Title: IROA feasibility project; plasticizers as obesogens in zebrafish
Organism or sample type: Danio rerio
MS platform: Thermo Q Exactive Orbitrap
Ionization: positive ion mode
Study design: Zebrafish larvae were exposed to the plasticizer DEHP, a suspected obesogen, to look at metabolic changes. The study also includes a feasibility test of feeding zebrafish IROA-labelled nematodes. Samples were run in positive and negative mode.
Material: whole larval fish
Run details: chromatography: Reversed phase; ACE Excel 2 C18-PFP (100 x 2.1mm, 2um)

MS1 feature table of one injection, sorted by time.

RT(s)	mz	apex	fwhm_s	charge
50	117.068	2.6e5	2	-
50	217.031	8.0e4	2	-
50	200.076	6.6e4	3	-
50	200.022	5.1e4	2	-
50	325.113	3.5e5	4	1
50	146.520	1.5e5	2	-
50	295.217	1.1e5	1	-
50	528.160	1.1e5	3	1
50	131.034	9.1e4	2	-
50	109.029	7.9e4	3	-
50	264.076	5.9e4	4	-
50	223.074	5.3e4	2	-
51	177.039	2.8e5	2	2
51	298.113	2.6e5	2	1
51	104.137	1.0e5	2	-
51	524.147	8.9e4	3	2
51	129.102	8.0e4	3	-
51	212.076	4.7e4	2	-
51	589.127	6.8e4	3	-
51	188.103	5.7e4	2	-
51	321.054	4.7e4	4	-
51	85.028	4.0e5	4	1
51	365.106	3.7e5	1	1
51	280.050	1.1e5	3	2
51	112.050	7.4e4	2	-
51	81.014	7.3e4	4	-
51	221.112	6.1e4	2	-
51	189.046	6.1e4	2	-
51	274.062	4.6e4	4	-
51	257.075	1.1e5	1	-
51	221.045	1.1e5	1	-
51	129.066	9.7e4	2	-
51	211.551	7.3e4	2	2
51	482.184	5.4e4	1	-
51	644.237	5.0e4	2	-
51	200.044	9.7e4	2	-
51	248.124	7.5e4	2	-
51	338.124	4.8e4	1	-
52	199.063	2.5e5	2	1
52	83.022	7.7e4	3	-
52	161.092	2.5e5	2	1
52	245.061	8.7e4	2	-
52	186.076	5.1e4	3	-
52	271.138	2.5e5	4	1
52	112.062	1.6e5	2	-
52	102.013	5.5e4	7	-
53	273.119	4.8e4	2	-
53	170.032	2.7e5	4	-
53	216.030	1.9e5	2	-
53	204.087	1.7e5	4	-
53	139.964	1.6e5	309	-
53	235.092	1.6e5	2	-
53	79.520	1.3e5	1	-
53	288.147	1.3e5	2	-
53	115.050	9.1e4	2	-
53	84.064	8.8e4	4	-
53	252.175	7.1e4	3	-
53	608.090	7.0e4	3	-
53	416.197	2.9e5	2	1
53	117.102	2.1e5	2	-
53	87.079	1.5e5	2	-
53	547.266	6.7e4	2	-
53	266.164	3.9e5	2	-
53	144.066	1.4e5	2	-
53	175.107	1.1e5	2	-
53	176.041	5.2e4	2	-
53	100.076	4.8e4	4	-
53	160.133	4.8e4	1	-
53	198.018	4.7e4	2	-
53	276.118	3.3e5	2	1
53	72.055	2.2e5	2	-
53	136.093	1.6e5	2	-
53	214.051	8.6e4	2	-
53	419.216	5.5e4	1	-
53	160.096	5.3e4	2	-
54	160.518	1.7e5	3	-
54	157.077	1.2e5	3	-
54	106.086	9.4e4	2	-
54	240.072	1.5e5	3	-
54	151.512	6.0e4	2	-
54	93.074	5.0e4	2	-
54	187.024	2.8e5	3	-
54	88.076	1.3e5	52	-
54	79.520	1.1e5	1	-
54	222.060	8.6e4	2	-
54	223.987	6.4e4	321	-
54	187.071	4.9e4	3	-
54	169.013	3.9e5	3	1
54	205.081	2.3e5	3	-
54	245.026	1.1e5	2	-
54	262.102	7.3e4	3	-
54	183.032	6.9e4	4	-
54	168.077	5.2e4	6	-
54	173.042	1.3e5	3	-
54	191.102	1.2e5	2	-
54	353.090	1.0e5	6	2
54	205.062	9.5e4	2	-
54	179.004	9.2e4	2	-
54	108.536	6.5e4	3	-
54	245.135	5.2e4	2	-
